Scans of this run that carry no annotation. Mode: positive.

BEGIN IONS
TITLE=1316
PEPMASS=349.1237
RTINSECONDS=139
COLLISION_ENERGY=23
62.982 8
87.974 4
110.070 4
130.846 4
132.014 4
158.966 3
162.199 4
178.213 3
189.050 37
212.907 3
233.040 13
243.827 4
248.923 5
289.102 33
349.124 100
END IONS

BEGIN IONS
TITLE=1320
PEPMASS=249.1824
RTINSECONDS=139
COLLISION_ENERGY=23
249.182 100
END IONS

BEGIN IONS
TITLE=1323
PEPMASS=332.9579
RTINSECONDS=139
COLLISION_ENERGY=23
62.982 16
87.044 6
207.234 6
236.168 7
276.987 10
291.001 20
292.366 6
297.709 5
303.040 12
305.017 19
332.958 100
END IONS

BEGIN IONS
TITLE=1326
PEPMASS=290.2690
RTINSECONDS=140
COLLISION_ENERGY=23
122.081 1
242.248 1
276.986 4
290.269 100
END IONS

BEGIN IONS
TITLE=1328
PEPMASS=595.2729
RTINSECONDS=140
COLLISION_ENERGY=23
121.018 2
153.052 2
241.932 2
266.798 2
402.215 2
469.004 2
494.734 2
521.199 8
541.160 2
578.136 2
595.272 100
END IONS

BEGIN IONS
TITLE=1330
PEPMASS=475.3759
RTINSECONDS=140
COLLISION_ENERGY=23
53.893 82
73.961 73
91.994 75
99.129 76
171.847 98
215.072 96
374.249 77
381.174 100
END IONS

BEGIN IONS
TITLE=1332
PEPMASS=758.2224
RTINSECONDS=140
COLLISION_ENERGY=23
80.948 16
82.945 5
149.045 7
154.824 4
167.056 8
219.262 4
221.085 13
225.043 14
239.094 26
252.961 4
259.015 4
275.896 4
281.051 20
299.062 100
331.764 5
355.070 43
359.028 42
415.036 33
429.089 62
503.108 46
758.223 10
END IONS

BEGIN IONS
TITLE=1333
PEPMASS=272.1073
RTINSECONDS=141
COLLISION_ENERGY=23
80.111 5
93.857 6
116.892 4
158.868 5
241.912 4
272.107 100
END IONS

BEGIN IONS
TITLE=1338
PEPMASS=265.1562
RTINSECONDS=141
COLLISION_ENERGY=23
57.070 37
70.971 30
108.119 34
129.960 32
191.944 33
209.117 100
219.188 34
END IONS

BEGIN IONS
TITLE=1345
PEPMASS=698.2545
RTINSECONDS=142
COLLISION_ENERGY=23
80.948 100
82.914 41
82.945 33
88.988 36
107.148 34
134.137 43
211.091 35
221.084 41
237.057 37
239.095 80
295.103 68
299.061 51
358.795 39
398.281 36
435.846 42
469.521 44
596.162 40
END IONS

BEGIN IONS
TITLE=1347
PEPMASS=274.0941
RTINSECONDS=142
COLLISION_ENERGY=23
108.883 3
152.969 3
161.846 4
187.065 4
232.930 5
274.094 100
END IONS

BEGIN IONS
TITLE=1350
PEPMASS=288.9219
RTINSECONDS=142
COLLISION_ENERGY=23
63.042 23
90.977 68
202.066 37
220.934 100
271.207 38
END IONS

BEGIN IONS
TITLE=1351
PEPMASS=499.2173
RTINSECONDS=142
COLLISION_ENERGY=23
58.024 19
66.007 17
80.948 23
80.961 19
81.883 19
97.979 17
223.024 24
255.817 20
293.113 19
295.009 45
313.018 54
336.201 19
398.974 16
441.014 100
END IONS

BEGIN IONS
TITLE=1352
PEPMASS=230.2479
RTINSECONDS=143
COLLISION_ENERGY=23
54.982 3
59.900 3
126.905 2
182.206 3
187.008 3
199.009 3
201.025 4
217.020 19
230.248 100
END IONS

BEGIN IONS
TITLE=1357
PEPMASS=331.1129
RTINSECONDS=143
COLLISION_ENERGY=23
62.982 43
80.948 5
192.856 2
213.050 4
231.060 6
253.131 4
259.784 2
331.113 100
END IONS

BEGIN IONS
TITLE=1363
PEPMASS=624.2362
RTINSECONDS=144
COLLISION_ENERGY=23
82.526 85
102.157 95
106.799 100
170.836 88
211.478 80
239.093 96
END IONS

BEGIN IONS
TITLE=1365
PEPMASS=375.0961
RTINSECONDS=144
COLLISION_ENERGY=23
51.051 9
81.943 9
139.064 9
143.852 9
152.914 10
169.900 11
177.840 10
276.986 27
291.002 100
END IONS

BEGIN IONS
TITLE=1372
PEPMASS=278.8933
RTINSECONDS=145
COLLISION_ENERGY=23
57.038 20
80.948 100
233.176 20
275.042 22
END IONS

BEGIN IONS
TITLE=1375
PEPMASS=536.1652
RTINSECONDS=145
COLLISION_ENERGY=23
88.052 20
106.930 20
146.026 18
281.050 28
299.062 100
356.903 20
415.037 27
503.107 72
END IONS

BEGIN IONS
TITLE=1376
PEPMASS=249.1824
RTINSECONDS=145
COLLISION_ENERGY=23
98.984 100
124.903 82
139.160 86
141.848 82
147.083 89
END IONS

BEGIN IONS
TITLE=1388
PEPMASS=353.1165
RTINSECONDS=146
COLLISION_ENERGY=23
91.113 100
171.927 90
175.845 97
299.695 92
END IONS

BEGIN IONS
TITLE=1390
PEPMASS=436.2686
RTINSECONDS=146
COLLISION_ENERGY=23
51.841 81
71.751 100
95.568 84
100.372 94
110.507 89
115.347 86
119.566 97
389.574 89
END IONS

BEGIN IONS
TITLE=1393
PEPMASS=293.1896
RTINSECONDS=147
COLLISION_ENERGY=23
56.041 7
212.174 7
225.174 9
231.172 12
278.984 20
293.190 100
END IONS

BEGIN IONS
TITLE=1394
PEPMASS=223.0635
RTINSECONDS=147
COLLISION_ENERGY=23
73.065 6
110.075 4
135.117 7
145.065 7
167.143 6
190.007 3
191.180 8
207.032 5
223.064 100
END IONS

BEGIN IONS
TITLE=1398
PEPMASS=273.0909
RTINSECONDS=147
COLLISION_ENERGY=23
260.991 1
273.091 100
END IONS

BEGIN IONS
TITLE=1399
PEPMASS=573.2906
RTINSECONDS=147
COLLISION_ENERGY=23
82.021 51
167.957 57
188.793 55
193.864 51
294.066 51
313.332 53
428.801 58
434.083 48
498.932 100
514.016 67
END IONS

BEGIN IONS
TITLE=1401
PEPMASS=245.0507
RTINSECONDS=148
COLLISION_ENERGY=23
202.066 26
231.035 100
245.050 25
END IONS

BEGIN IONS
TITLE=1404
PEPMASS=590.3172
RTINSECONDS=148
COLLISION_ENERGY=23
72.095 80
80.948 84
88.035 74
114.936 61
143.023 63
352.259 75
523.042 100
END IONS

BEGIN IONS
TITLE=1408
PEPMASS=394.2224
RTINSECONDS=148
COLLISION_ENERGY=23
56.063 32
143.890 34
188.102 31
194.860 32
211.266 31
225.112 100
288.933 34
END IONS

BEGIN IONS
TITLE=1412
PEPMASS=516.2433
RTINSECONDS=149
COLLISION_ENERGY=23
75.033 3
241.285 3
292.762 3
516.243 100
END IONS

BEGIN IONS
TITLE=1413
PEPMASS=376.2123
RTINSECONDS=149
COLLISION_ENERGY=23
55.053 55
58.084 61
66.076 55
69.958 55
87.011 51
181.872 49
200.017 52
225.151 68
292.004 100
315.194 50
331.870 69
END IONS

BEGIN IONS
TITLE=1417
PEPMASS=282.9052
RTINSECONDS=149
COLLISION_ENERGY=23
57.050 71
69.883 86
95.053 100
96.893 80
265.159 92
END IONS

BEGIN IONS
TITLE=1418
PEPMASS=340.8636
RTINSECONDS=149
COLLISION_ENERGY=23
142.095 77
171.102 100
173.097 82
180.893 72
323.143 88
END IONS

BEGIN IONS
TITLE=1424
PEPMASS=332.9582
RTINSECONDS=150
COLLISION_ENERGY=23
73.956 12
87.044 23
90.977 13
103.955 11
183.185 10
193.802 10
291.001 22
305.017 19
331.187 11
332.958 100
END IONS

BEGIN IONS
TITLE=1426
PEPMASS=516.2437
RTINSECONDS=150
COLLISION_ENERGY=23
104.918 98
128.953 82
173.823 100
230.238 80
END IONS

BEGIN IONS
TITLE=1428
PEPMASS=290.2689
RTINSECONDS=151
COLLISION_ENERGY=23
122.081 1
242.248 1
276.986 3
290.269 100
END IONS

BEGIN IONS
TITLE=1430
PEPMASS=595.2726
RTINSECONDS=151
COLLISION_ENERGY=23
122.060 2
123.020 2
232.925 2
257.909 2
416.475 2
477.205 2
521.198 6
551.281 2
577.259 2
578.137 2
595.272 100
END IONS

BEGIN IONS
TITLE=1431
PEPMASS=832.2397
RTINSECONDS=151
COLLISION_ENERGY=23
202.089 19
221.085 14
239.095 24
281.052 10
299.063 41
308.309 12
331.114 11
355.070 100
359.028 14
386.113 9
415.037 14
429.091 13
456.007 10
480.809 9
END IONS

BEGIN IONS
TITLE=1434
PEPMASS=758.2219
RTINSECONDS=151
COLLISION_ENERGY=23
80.948 22
82.945 7
86.021 6
124.913 5
138.072 5
149.045 8
167.055 11
179.231 5
221.085 21
225.043 8
239.095 27
281.051 33
295.104 9
299.061 100
327.758 6
331.114 8
341.019 6
355.070 40
359.028 40
415.036 48
429.089 63
503.106 68
504.108 6
758.221 7
END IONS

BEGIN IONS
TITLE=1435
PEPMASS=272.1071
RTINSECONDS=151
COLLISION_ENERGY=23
66.100 3
79.082 3
92.048 3
106.048 3
156.967 3
172.077 3
223.781 3
272.107 100
END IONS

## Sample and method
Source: Homo sapiens
Mass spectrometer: Thermo Orbitrap Exploris 240
This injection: material: cultured fibroblast cells; treatment: HCMV infection (TB40/E-GFP); time: 72 hours post infection; strain: HFF-hTERT fibroblasts; chromatography: Reversed phase; Phenomenex Kinetex C18 (100 x 2.1mm,2.6um)
Data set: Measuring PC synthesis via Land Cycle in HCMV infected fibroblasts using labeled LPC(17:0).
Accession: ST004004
